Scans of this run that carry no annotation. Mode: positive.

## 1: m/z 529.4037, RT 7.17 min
msms = [(135.1012,9.1),(149.0008,6.3),(205.9999,8.3),(211.1799,8.0),(226.2346,7.4),(232.1609,9.7),(254.2649,6.2),(256.2183,6.5),(270.2587,6.8),(283.2490,13.9),(284.2445,9.1),(296.2936,9.4),(299.2990,8.7),(301.2729,6.6),(322.2756,6.8),(341.3104,11.1),(377.2129,6.2),(389.2929,12.5),(401.4716,6.6),(415.2180,7.7),(481.5002,7.4),(501.4102,8.4),(512.5465,6.3),(522.0822,6.8),(523.6686,6.3),(526.5659,7.2),(527.3645,6.3),(529.4025,100.0)]

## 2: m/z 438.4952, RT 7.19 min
msms = [(74.9900,4.0),(105.0963,3.4),(114.0450,3.3),(116.0263,5.7),(131.0754,3.7),(154.9791,4.1),(156.1496,3.6),(164.0893,4.9),(174.0309,5.0),(175.0370,3.9),(184.1838,4.4),(195.1017,3.3),(200.0875,3.5),(214.2387,6.6),(232.1093,3.3),(240.2454,4.0),(251.0289,4.2),(251.2652,3.7),(270.2957,3.4),(271.3048,4.7),(279.1078,3.6),(308.3044,3.7),(331.8930,4.7),(339.1760,3.7),(363.2969,3.4),(409.8959,4.3),(429.5086,3.4),(438.4948,100.0)]

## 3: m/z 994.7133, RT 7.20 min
msms = [(107.0461,12.7),(132.0676,11.2),(208.0566,12.9),(230.0994,12.2),(231.0534,14.0),(233.0037,11.7),(264.0741,14.2),(296.1361,12.4),(313.7705,11.9),(325.1548,14.2),(330.1857,11.9),(331.1835,14.7),(337.0953,27.9),(425.3165,15.7),(657.6114,12.4),(663.4167,11.2),(664.4345,12.7),(672.4162,11.2),(685.4312,22.3),(686.4271,12.2),(723.5027,11.2),(756.5366,11.9),(776.0329,11.9),(807.5632,15.7),(811.6130,13.2),(924.5759,16.2),(991.6852,11.9),(994.7208,100.0)]

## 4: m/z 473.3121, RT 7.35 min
msms = [(104.0349,3.8),(117.9729,3.1),(143.9164,3.6),(173.0114,8.6),(183.7820,3.3),(226.2324,3.2),(249.0499,41.3),(250.0548,6.3),(251.0289,3.2),(277.0226,3.3),(296.2764,3.3),(305.1165,64.0),(306.1218,10.6),(306.1683,5.6),(307.1216,9.7),(358.1731,3.4),(360.4454,3.3),(361.1812,100.0),(362.1383,3.3),(362.1824,33.4),(363.1923,10.7),(363.7631,3.3),(374.8842,3.3),(396.3366,6.0),(397.3341,6.0),(417.2468,31.0),(418.2490,8.5),(473.3077,10.9)]

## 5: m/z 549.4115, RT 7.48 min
msms = [(89.0238,81.2),(99.0794,38.1),(107.0379,38.7),(111.0936,45.6),(113.1024,36.3),(133.0588,100.0),(142.0620,40.0),(144.0477,79.4),(152.0722,40.6),(155.0857,48.8),(166.0735,40.0),(177.0852,66.9),(186.1047,36.9),(221.1250,35.6),(246.1268,45.6),(247.0947,40.6),(264.2476,53.1),(283.2217,37.5),(284.2833,34.4),(295.2919,38.7),(350.2415,45.6),(384.7212,35.0),(397.2302,38.1),(430.0776,35.0),(483.3604,36.3),(505.2414,38.7),(547.3819,53.8),(547.8242,35.0)]

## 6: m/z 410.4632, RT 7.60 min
msms = [(85.0641,8.3),(101.0427,7.5),(109.0677,24.8),(122.0749,4.7),(125.0388,4.8),(142.9830,9.2),(150.1048,7.0),(184.1785,7.1),(186.1969,6.3),(214.2300,6.2),(235.0782,6.3),(242.2679,8.0),(266.1687,7.4),(268.2389,4.6),(272.1407,6.6),(296.8997,6.3),(314.1441,6.3),(319.2919,7.0),(356.2722,5.8),(402.1252,3.6),(402.6635,8.6),(408.2758,9.5),(410.4623,100.0)]

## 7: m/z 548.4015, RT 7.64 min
msms = [(98.9447,13.0),(113.0850,11.3),(133.0591,13.2),(154.9821,21.4),(155.8838,13.9),(176.9650,11.3),(184.0534,12.3),(211.1511,12.8),(254.2337,13.2),(270.2605,23.8),(284.2762,15.4),(296.0743,14.1),(298.3358,11.9),(346.1974,13.0),(376.3827,100.0),(376.4414,15.1),(377.3819,51.5),(394.3958,38.3),(394.4398,11.7),(395.3989,35.3),(396.4105,11.9),(405.2681,13.2),(467.2034,11.9),(474.3644,24.9),(475.2906,13.4),(475.3570,11.3),(502.3136,12.8),(548.4014,22.3)]

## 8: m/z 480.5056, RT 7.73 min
msms = [(86.0647,7.7),(104.0125,10.6),(112.1459,6.4),(127.0500,8.0),(160.9866,6.4),(162.9882,8.8),(166.0741,12.7),(185.9173,6.7),(188.8867,6.4),(200.9855,6.8),(214.1922,6.7),(217.0825,7.6),(217.9710,8.6),(227.7499,6.8),(229.2134,8.6),(237.1399,8.6),(256.2406,14.8),(257.2533,7.0),(271.1605,7.6),(276.0174,7.3),(287.3144,6.2),(309.2859,8.6),(338.0965,8.0),(339.2746,6.8),(409.3323,6.2),(442.1870,9.4),(468.1922,9.4),(480.5069,100.0)]

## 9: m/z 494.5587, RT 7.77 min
msms = [(104.0713,8.4),(154.9814,6.6),(167.0800,6.3),(169.8931,7.3),(170.9703,4.9),(184.8615,4.8),(185.0589,7.4),(215.0164,4.9),(216.9067,7.2),(218.9583,5.0),(228.9155,7.4),(246.9349,8.4),(251.0256,4.6),(266.9733,6.6),(272.3108,6.6),(276.2519,6.5),(307.0836,6.8),(349.0923,5.0),(382.3340,9.2),(391.1695,5.6),(393.7530,6.3),(394.1989,5.1),(394.6924,6.1),(396.3609,5.6),(439.3780,5.0),(475.3685,6.3),(491.8052,5.5),(494.5596,100.0)]

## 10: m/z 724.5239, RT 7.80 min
msms = [(93.0321,13.0),(95.0532,8.9),(97.0685,10.6),(109.0652,9.0),(121.0694,16.8),(135.0871,14.0),(145.0719,8.5),(147.0902,13.9),(163.9835,26.5),(184.0489,56.0),(307.2862,13.1),(312.3086,9.0),(337.2617,100.0),(337.3220,9.7),(338.2643,9.7),(339.2804,53.2),(359.2470,11.9),(361.2659,12.4),(363.2834,12.3),(364.2810,14.1),(365.2961,10.2),(390.2644,8.2),(392.2833,33.1),(417.2331,10.1),(587.5313,13.8),(664.4609,9.6),(682.4825,10.2),(724.5164,14.0)]

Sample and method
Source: Homo sapiens
MS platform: maXis
Study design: Cross-sectional and some longitudinal sputum samples from adult patients were profiled by untargeted LC-MS/MS to relate sputum metabolome to disease severity and microbiome. Samples were extracted with ethyl acetate/methanol and with ethanol.
Sample: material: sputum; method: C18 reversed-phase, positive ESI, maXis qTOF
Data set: Cross Sectional CF Sputum Samples
Accession: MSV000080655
